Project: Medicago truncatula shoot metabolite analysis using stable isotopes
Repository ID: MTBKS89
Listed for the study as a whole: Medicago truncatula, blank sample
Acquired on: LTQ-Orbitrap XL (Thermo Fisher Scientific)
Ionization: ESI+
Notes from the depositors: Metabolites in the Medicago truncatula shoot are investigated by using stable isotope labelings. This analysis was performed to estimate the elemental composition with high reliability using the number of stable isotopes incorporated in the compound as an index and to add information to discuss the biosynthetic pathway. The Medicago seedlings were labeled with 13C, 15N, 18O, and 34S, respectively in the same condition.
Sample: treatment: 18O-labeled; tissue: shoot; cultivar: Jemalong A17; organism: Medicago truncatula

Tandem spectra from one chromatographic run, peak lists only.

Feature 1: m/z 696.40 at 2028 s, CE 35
(439.42,9),
(457.21,100),
(485.19,5),
(503.21,10),
(615.15,12)

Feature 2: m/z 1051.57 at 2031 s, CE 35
(446.81,28),
(724.47,25),
(887.78,24),
(904.26,62),
(947.60,38),
(965.17,44),
(966.65,31),
(1005.51,30),
(1007.35,100),
(1033.67,41)

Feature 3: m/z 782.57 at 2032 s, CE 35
(502.14,14),
(520.41,30),
(599.55,26),
(641.30,11),
(696.41,13),
(719.55,18),
(722.34,100),
(723.37,77),
(736.33,14),
(764.58,16)

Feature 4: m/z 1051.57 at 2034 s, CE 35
(487.53,34),
(553.10,47),
(617.57,52),
(652.20,41),
(727.60,48),
(742.88,42),
(782.85,35),
(889.54,38),
(1007.40,100),
(1033.20,36)

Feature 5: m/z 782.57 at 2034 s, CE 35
(502.51,29),
(520.31,26),
(599.56,36),
(641.52,20),
(721.71,15),
(722.45,68),
(723.42,100),
(738.64,22),
(750.52,19),
(765.69,13)

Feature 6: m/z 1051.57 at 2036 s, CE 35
(365.37,20),
(669.85,45),
(709.91,21),
(761.92,24),
(819.62,21),
(889.44,22),
(1005.69,26),
(1007.64,100),
(1027.81,99),
(1033.52,40)

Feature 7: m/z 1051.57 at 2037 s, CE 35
(425.13,57),
(445.12,51),
(594.53,60),
(656.40,100),
(887.44,48),
(890.06,73),
(892.76,47),
(967.41,47),
(976.94,50),
(1033.84,64)

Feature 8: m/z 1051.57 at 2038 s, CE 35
(425.39,64),
(581.38,15),
(582.76,27),
(583.42,71),
(601.28,24),
(722.71,28),
(724.98,23),
(903.17,97),
(904.39,76),
(905.16,100)

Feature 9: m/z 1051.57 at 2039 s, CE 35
(658.47,80),
(807.82,84),
(813.64,58),
(897.48,63),
(944.52,60),
(975.44,68),
(1023.60,82),
(1032.13,100),
(1033.73,82),
(1034.84,71)

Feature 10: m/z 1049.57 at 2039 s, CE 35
(445.06,35),
(822.22,25),
(901.27,43),
(918.54,41),
(960.54,54),
(964.58,57),
(968.48,33),
(1005.41,38),
(1029.09,58),
(1031.64,100)

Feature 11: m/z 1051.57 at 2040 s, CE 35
(439.54,24),
(507.15,26),
(549.17,40),
(669.45,34),
(820.96,30),
(866.23,33),
(920.16,30),
(1007.54,100),
(1009.59,81),
(1035.25,66)

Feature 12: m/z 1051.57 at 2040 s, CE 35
(424.85,18),
(425.49,49),
(582.84,25),
(583.47,58),
(673.25,17),
(722.89,24),
(724.87,25),
(903.04,79),
(904.28,49),
(905.16,100)

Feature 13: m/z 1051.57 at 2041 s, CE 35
(506.74,15),
(507.45,15),
(594.38,45),
(710.56,23),
(728.36,51),
(807.77,17),
(824.26,22),
(885.67,13),
(976.31,82),
(1007.25,100)

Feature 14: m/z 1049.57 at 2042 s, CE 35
(707.31,40),
(725.70,34),
(756.00,43),
(887.80,45),
(964.46,100),
(1003.07,32),
(1008.57,33),
(1017.47,34),
(1030.32,33),
(1031.45,57)

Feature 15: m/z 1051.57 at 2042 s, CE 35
(711.34,31),
(763.38,24),
(783.99,23),
(873.67,19),
(951.38,22),
(968.35,58),
(977.11,100),
(988.15,29),
(1009.60,29),
(1035.30,29)

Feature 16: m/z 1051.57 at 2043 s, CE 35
(425.40,56),
(582.70,19),
(583.37,65),
(601.10,25),
(673.34,17),
(723.10,21),
(724.86,19),
(903.17,78),
(904.23,57),
(905.22,100)

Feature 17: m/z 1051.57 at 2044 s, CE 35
(525.03,53),
(526.49,45),
(726.71,41),
(728.73,39),
(796.10,52),
(890.33,72),
(903.23,100),
(963.05,94),
(976.70,66),
(1034.77,74)

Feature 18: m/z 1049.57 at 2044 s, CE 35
(412.34,19),
(746.95,19),
(797.04,23),
(869.69,33),
(887.51,20),
(903.35,25),
(931.58,26),
(1005.87,37),
(1013.91,100),
(1029.81,32)

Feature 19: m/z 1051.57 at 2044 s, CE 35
(415.30,46),
(713.54,44),
(745.02,41),
(821.59,40),
(873.34,39),
(968.61,62),
(977.58,100),
(1009.28,67),
(1021.77,82),
(1035.18,64)

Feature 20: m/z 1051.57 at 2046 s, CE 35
(667.38,22),
(773.40,14),
(782.41,21),
(796.28,16),
(871.06,16),
(975.44,100),
(988.64,22),
(1007.53,28),
(1032.96,17),
(1034.55,19)

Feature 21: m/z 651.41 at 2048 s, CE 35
(423.19,5),
(435.37,10),
(453.28,21),
(471.21,100),
(488.90,19)

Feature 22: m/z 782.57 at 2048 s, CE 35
(374.41,10),
(502.53,25),
(520.52,18),
(599.17,17),
(599.87,12),
(641.52,12),
(722.47,100),
(723.41,74),
(746.83,11),
(764.50,16)

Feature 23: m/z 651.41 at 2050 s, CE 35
(435.41,8),
(453.26,19),
(471.24,100),
(488.93,18)

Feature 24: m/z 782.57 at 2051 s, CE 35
(456.92,12),
(502.41,23),
(520.51,17),
(598.48,11),
(599.59,18),
(641.42,9),
(695.79,9),
(722.39,62),
(723.39,100),
(764.06,23)

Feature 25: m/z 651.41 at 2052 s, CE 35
(185.14,40),
(440.88,31),
(463.63,18),
(472.38,61),
(567.00,25),
(589.28,21),
(608.21,18),
(620.02,100),
(628.47,19),
(634.28,44)

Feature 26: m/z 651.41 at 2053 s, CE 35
(184.10,35),
(185.14,72),
(423.07,31),
(435.69,24),
(453.25,36),
(471.26,100),
(614.81,27),
(619.17,79),
(630.96,35),
(633.39,83)

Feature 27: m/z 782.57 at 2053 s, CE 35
(502.56,14),
(520.53,14),
(540.26,11),
(570.50,13),
(598.38,16),
(599.52,22),
(641.60,10),
(722.58,100),
(723.52,88),
(739.18,10)

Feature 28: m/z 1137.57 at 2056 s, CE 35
(711.81,65),
(717.45,44),
(864.20,53),
(949.17,55),
(975.30,59),
(1031.56,76),
(1087.10,100),
(1093.19,79),
(1096.62,62),
(1117.52,56)

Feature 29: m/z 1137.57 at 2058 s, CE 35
(610.47,25),
(809.51,22),
(890.95,100),
(947.32,47),
(957.90,24),
(1031.37,46),
(1074.46,21),
(1093.37,25),
(1100.76,30),
(1119.57,62)

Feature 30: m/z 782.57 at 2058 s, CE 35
(502.49,34),
(520.62,17),
(540.49,22),
(599.52,20),
(641.59,18),
(678.00,12),
(684.80,14),
(722.42,47),
(723.42,100),
(738.37,15)

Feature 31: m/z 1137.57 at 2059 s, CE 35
(357.24,52),
(445.51,62),
(534.35,47),
(650.50,52),
(667.63,44),
(820.76,59),
(1000.76,100),
(1053.04,90),
(1094.29,64),
(1095.47,46)

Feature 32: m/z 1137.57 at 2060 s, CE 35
(425.24,100),
(583.40,84),
(659.46,38),
(677.05,32),
(779.28,30),
(781.17,39),
(853.05,31),
(903.27,34),
(904.26,38),
(905.21,55)

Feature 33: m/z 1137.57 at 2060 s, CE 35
(681.45,39),
(749.61,80),
(800.89,59),
(815.19,81),
(859.54,100),
(948.61,66),
(952.09,90),
(983.72,89),
(1032.98,40),
(1057.84,36)

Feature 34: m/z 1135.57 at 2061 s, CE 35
(480.80,37),
(740.50,47),
(811.33,33),
(947.09,69),
(964.74,64),
(989.04,36),
(992.99,67),
(1021.88,62),
(1047.44,46),
(1117.07,100)

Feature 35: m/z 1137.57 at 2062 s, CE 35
(345.58,42),
(369.16,49),
(508.45,100),
(929.81,40),
(967.52,47),
(975.43,43),
(991.93,50),
(1032.87,22),
(1051.05,74),
(1119.05,26)

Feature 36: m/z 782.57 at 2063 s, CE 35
(502.23,17),
(540.42,16),
(592.53,10),
(598.45,9),
(599.54,14),
(722.35,93),
(723.50,100),
(738.07,15),
(747.24,11),
(764.31,29)

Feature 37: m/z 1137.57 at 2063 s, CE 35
(411.29,75),
(456.13,45),
(543.32,63),
(609.16,58),
(772.51,100),
(925.89,100),
(976.27,100),
(1081.93,93),
(1094.76,84),
(1118.54,59)

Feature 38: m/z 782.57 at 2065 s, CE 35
(502.60,12),
(520.50,22),
(540.21,15),
(598.43,16),
(641.59,15),
(721.43,18),
(722.33,100),
(723.49,90),
(739.02,10),
(764.38,12)

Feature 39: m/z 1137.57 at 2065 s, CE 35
(599.49,65),
(788.87,27),
(813.43,18),
(870.92,100),
(964.22,57),
(1005.45,20),
(1073.92,28),
(1120.47,70)

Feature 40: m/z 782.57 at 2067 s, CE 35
(502.55,22),
(520.47,12),
(599.53,13),
(641.32,19),
(684.47,12),
(718.69,16),
(722.29,85),
(723.50,100),
(738.64,13),
(764.72,21)

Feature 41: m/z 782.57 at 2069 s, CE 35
(502.50,36),
(520.44,15),
(583.55,13),
(598.70,16),
(641.53,20),
(684.51,15),
(721.36,24),
(722.59,96),
(723.58,100),
(738.38,12)

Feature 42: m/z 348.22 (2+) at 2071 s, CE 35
(144.14,11),
(327.65,71),
(335.57,5),
(336.32,100),
(337.27,5),
(348.24,4)

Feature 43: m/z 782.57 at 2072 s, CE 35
(502.37,25),
(520.27,14),
(540.44,15),
(598.25,20),
(599.59,22),
(641.46,16),
(722.40,95),
(723.52,100),
(737.72,16),
(747.09,12)

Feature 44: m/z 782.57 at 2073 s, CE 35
(416.01,31),
(441.33,42),
(503.19,57),
(641.67,38),
(685.61,32),
(719.34,40),
(723.89,41),
(724.51,89),
(739.63,85),
(765.20,100)

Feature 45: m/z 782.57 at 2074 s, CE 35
(457.35,31),
(502.23,16),
(598.57,25),
(599.68,25),
(701.34,19),
(722.42,99),
(723.43,100),
(735.65,17),
(747.11,74),
(764.35,28)

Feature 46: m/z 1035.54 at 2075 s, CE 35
(711.67,30),
(721.18,30),
(873.39,100),
(891.41,81),
(903.47,60),
(950.25,43),
(961.14,53),
(972.56,34),
(989.69,41),
(1003.40,52)

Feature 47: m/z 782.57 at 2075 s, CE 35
(441.35,15),
(458.17,18),
(642.50,11),
(702.03,13),
(720.19,13),
(723.59,12),
(724.68,40),
(739.46,15),
(747.96,100),
(765.44,29)

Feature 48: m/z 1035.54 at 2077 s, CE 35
(711.51,65),
(778.43,13),
(872.50,43),
(873.52,100),
(950.70,14),
(971.23,13),
(989.77,17),
(990.82,29),
(991.55,27),
(1017.44,63)

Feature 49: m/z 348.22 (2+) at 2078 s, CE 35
(144.03,11),
(327.62,67),
(330.24,4),
(336.25,100),
(337.25,5),
(348.00,4)

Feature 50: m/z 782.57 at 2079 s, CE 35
(395.57,7),
(457.23,32),
(502.36,7),
(520.36,5),
(700.69,10),
(701.38,8),
(718.68,21),
(722.41,35),
(723.40,15),
(747.01,100)

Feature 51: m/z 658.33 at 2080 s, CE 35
(275.96,7),
(285.30,7),
(345.14,15),
(376.93,7),
(429.27,20),
(447.19,100),
(464.50,23),
(465.19,93),
(533.25,11),
(570.12,21)

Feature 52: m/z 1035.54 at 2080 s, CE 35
(693.46,22),
(711.31,49),
(843.50,14),
(872.46,24),
(873.32,100),
(950.07,15),
(971.47,14),
(988.40,17),
(990.99,34),
(1017.42,18)

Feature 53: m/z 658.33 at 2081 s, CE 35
(275.91,6),
(285.28,5),
(345.04,10),
(429.13,21),
(447.25,84),
(464.99,100),
(533.26,9),
(570.15,15)

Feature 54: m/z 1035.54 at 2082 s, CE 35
(711.46,48),
(843.25,16),
(872.13,22),
(873.31,100),
(891.75,12),
(990.66,37),
(991.57,47),
(1005.65,11),
(1016.91,14),
(1017.82,13)

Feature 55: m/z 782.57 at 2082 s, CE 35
(439.35,22),
(457.21,59),
(502.69,16),
(598.52,10),
(718.84,38),
(722.47,72),
(723.46,39),
(729.39,12),
(746.87,100),
(747.50,90)

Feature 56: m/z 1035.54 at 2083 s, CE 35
(425.26,60),
(445.31,46),
(601.20,43),
(603.36,85),
(623.18,36),
(677.29,76),
(678.44,44),
(679.30,100),
(801.19,62),
(803.19,72)

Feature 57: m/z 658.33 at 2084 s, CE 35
(275.86,7),
(277.03,5),
(285.35,5),
(345.08,16),
(429.13,24),
(447.20,96),
(464.49,24),
(465.10,100),
(533.20,7),
(570.14,14)

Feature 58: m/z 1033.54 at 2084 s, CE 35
(330.37,22),
(805.33,58),
(854.44,22),
(857.24,28),
(871.58,29),
(881.89,16),
(917.69,25),
(951.15,18),
(989.65,100),
(1016.50,19)

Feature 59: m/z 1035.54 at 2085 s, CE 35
(398.39,15),
(438.40,20),
(711.45,64),
(712.40,60),
(754.09,19),
(844.24,16),
(873.46,100),
(874.46,76),
(989.54,16),
(992.13,59)

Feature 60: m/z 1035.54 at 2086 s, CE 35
(425.44,54),
(601.37,36),
(603.34,70),
(621.04,52),
(623.21,40),
(677.26,90),
(678.48,57),
(679.29,100),
(801.08,55),
(803.20,58)
